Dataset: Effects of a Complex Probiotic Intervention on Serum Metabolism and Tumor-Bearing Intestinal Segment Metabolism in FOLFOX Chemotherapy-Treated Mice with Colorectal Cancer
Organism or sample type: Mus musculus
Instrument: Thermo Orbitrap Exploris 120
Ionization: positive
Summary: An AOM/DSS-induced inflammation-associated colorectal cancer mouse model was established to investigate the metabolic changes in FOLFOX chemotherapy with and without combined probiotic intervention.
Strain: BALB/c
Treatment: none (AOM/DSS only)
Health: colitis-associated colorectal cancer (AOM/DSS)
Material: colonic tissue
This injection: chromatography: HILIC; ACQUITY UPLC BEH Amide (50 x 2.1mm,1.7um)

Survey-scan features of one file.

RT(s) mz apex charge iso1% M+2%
213 120.011 4.1e5 - - -
213 88.021 3.5e5 - - -
213 255.145 3.3e5 - - -
213 149.042 3.0e5 - - -
213 175.108 2.6e5 - - -
213 234.133 1.4e5 - - -
213 278.076 1.4e5 - - -
213 198.112 1.4e5 - - -
213 120.097 1.0e5 - - -
213 263.076 1.6e6 - - -
213 174.087 1.3e6 1 5 -
213 253.014 7.2e5 - - -
213 213.022 6.1e5 - - -
213 273.043 4.1e5 - - -
213 318.986 3.6e5 - - -
213 279.050 3.5e5 - - -
213 295.025 3.2e5 - - -
213 147.082 3.2e5 - - -
213 379.007 3.0e5 - - -
213 359.091 2.8e5 - - -
213 231.108 2.5e5 - - -
213 297.999 2.5e5 - - -
213 276.018 2.4e5 - - -
213 71.060 2.1e5 - - -
213 147.068 2.0e5 - - -
213 145.108 2.0e5 - - -
213 268.988 1.8e5 - - -
213 381.982 1.6e5 - - -
213 310.999 1.6e5 - - -
213 120.106 1.5e5 - - -
213 125.071 1.4e5 - - -
213 126.055 1.3e5 - - -
213 226.079 1.3e5 - - -
213 200.176 1.2e5 - - -
213 381.073 1.1e5 - - -
213 98.071 1.1e5 - - -
213 400.989 1.1e5 - - -
213 199.001 1.0e5 - - -
214 80.049 2.2e5 - - -
214 105.068 1.6e5 - - -
214 260.124 1.0e5 - - -
215 93.082 1.8e6 - - -
215 92.098 1.5e6 - - -
215 359.203 3.4e5 - - -
215 172.097 2.9e5 - - -
215 203.114 2.6e5 - - -
215 109.102 1.5e5 - - -
215 120.065 1.1e6 - - -
215 247.128 8.9e5 - - -
215 107.967 8.4e5 - - -
215 218.150 6.7e5 - - -
215 187.071 5.7e5 - - -
215 261.119 3.8e5 - - -
215 243.109 3.6e5 - - -
215 158.117 3.5e5 - - -
215 276.155 2.9e5 - - -
215 140.118 2.6e5 - - -
215 216.134 2.5e5 - - -
215 136.062 2.0e5 - - -
215 240.132 1.8e5 - - -
215 287.146 1.8e5 - - -
215 283.100 1.4e5 - - -
215 209.128 1.1e5 - - -
216 261.101 1.7e6 1 10 -
216 84.044 1.4e6 - - -
216 178.107 8.5e5 - - -
216 283.083 8.3e5 - - -
216 95.060 8.1e5 - - -
216 231.170 5.9e5 - - -
216 243.011 5.4e5 - - -
216 255.097 4.3e5 - - -
216 262.128 4.0e5 - - -
216 131.081 3.5e5 - - -
216 406.132 3.4e5 - - -
216 101.071 3.4e5 - - -
216 299.057 3.3e5 - - -
216 297.144 2.8e5 - - -
216 304.198 2.7e5 - - -
216 170.128 2.7e5 - - -
216 74.060 2.5e5 - - -
216 148.074 2.4e5 - - -
216 182.081 2.3e5 - - -
216 288.228 2.1e5 - - -
216 145.097 2.0e5 - - -
216 174.112 1.9e5 - - -
216 88.076 1.9e5 - - -
216 123.055 1.6e5 - - -
216 156.113 1.2e5 - - -
216 168.113 1.2e5 - - -
216 149.023 1.1e5 - - -
216 153.102 1.1e5 - - -
216 128.082 1.0e5 - - -
217 257.161 3.9e5 - - -
217 164.930 3.5e5 - - -
217 160.901 2.5e5 - - -
217 190.082 1.7e5 - - -
217 332.095 1.0e5 - - -
217 266.865 1.0e5 - - -
217 207.014 4.2e5 - - -
217 317.193 1.9e5 - - -
217 234.046 1.7e5 - - -
217 330.188 1.6e5 - - -
217 171.113 1.5e5 - - -
217 251.049 1.4e5 - - -
217 212.064 1.3e5 - - -
217 259.249 1.2e5 - - -
217 302.146 1.2e5 - - -
217 313.973 9.9e4 - - -
218 277.150 1.4e6 1 11 -
218 259.140 3.5e5 - - -
218 218.113 3.4e5 - - -
218 202.166 2.9e5 - - -
218 172.133 2.1e5 - - -
218 228.996 1.9e5 - - -
218 144.077 1.2e5 - - -
218 355.154 1.2e5 - - -
218 180.904 1.2e5 - - -
218 389.215 1.1e5 - - -
219 176.128 1.7e6 - - -
219 233.113 4.1e5 - - -
219 174.149 3.5e5 - - -
219 284.135 2.4e5 - - -
219 238.045 1.6e5 - - -
219 276.195 1.5e5 - - -
219 226.210 1.4e5 - - -
219 226.180 1.3e5 - - -
219 269.160 1.1e5 - - -
219 168.076 1.0e5 - - -
219 72.081 1.7e6 1 5 -
219 89.107 1.2e6 - - -
219 171.088 7.7e5 - - -
219 157.083 7.5e5 - - -
219 184.979 6.3e5 - - -
219 140.002 5.9e5 - - -
219 177.024 5.6e5 - - -
219 106.050 5.6e5 - - -
219 228.001 5.4e5 - - -
219 91.050 3.5e5 - - -
219 166.026 3.0e5 - - -
219 124.024 2.7e5 - - -
219 214.112 2.6e5 - - -
219 142.948 2.1e5 - - -
219 190.107 1.8e5 - - -
219 123.941 1.4e5 - - -
219 112.062 1.1e5 - - -
219 173.092 1.1e5 - - -
219 139.050 1.1e5 - - -
219 197.101 1.0e5 - - -
219 167.980 9.8e4 - - -
220 133.061 9.9e5 - - -
220 184.037 5.3e5 - - -
220 114.091 3.8e5 - - -
220 213.123 3.1e5 - - -
220 289.187 2.8e5 - - -
220 102.055 2.1e5 - - -
220 206.019 2.0e5 - - -
220 578.304 1.9e5 - - -
220 270.119 1.8e5 - - -
220 189.134 1.7e5 - - -
220 275.191 1.7e5 - - -
220 165.102 1.5e5 - - -
220 246.011 1.5e5 - - -
220 137.107 1.1e5 - - -
221 448.143 1.0e6 - - -
221 100.076 8.3e5 - - -
222 378.069 5.5e5 - - -
222 638.145 3.7e5 - - -
222 400.051 3.6e5 - - -
222 415.267 2.9e5 - - -
222 198.974 1.5e5 - - -
222 384.065 1.9e6 - - -
222 545.180 1.4e6 - - -
222 627.172 1.2e6 - - -
222 124.998 9.4e5 - - -
222 559.177 8.7e5 - - -
222 619.196 8.7e5 - - -
222 580.185 8.1e5 - - -
222 71.073 7.9e5 - - -
222 344.073 6.6e5 - - -
222 98.986 6.1e5 - - -
222 262.604 5.8e5 - - -
222 641.169 5.7e5 - - -
222 277.083 5.3e5 - - -
222 383.069 5.3e5 - - -
222 356.077 5.3e5 - - -
222 621.178 5.3e5 - - -
222 240.100 5.1e5 - - -
222 98.983 4.4e5 - - -
222 306.087 4.4e5 - - -
222 166.064 3.8e5 - - -
222 71.074 3.5e5 - - -
222 526.431 2.8e5 - - -
223 274.187 1.7e6 1 12 -
223 365.069 1.5e6 - - -
223 225.100 1.0e6 - - -
223 261.605 9.9e5 - - -
223 403.134 8.9e5 - - -
223 385.126 8.0e5 - - -
223 86.096 6.6e5 - - -
223 227.081 6.6e5 - - -
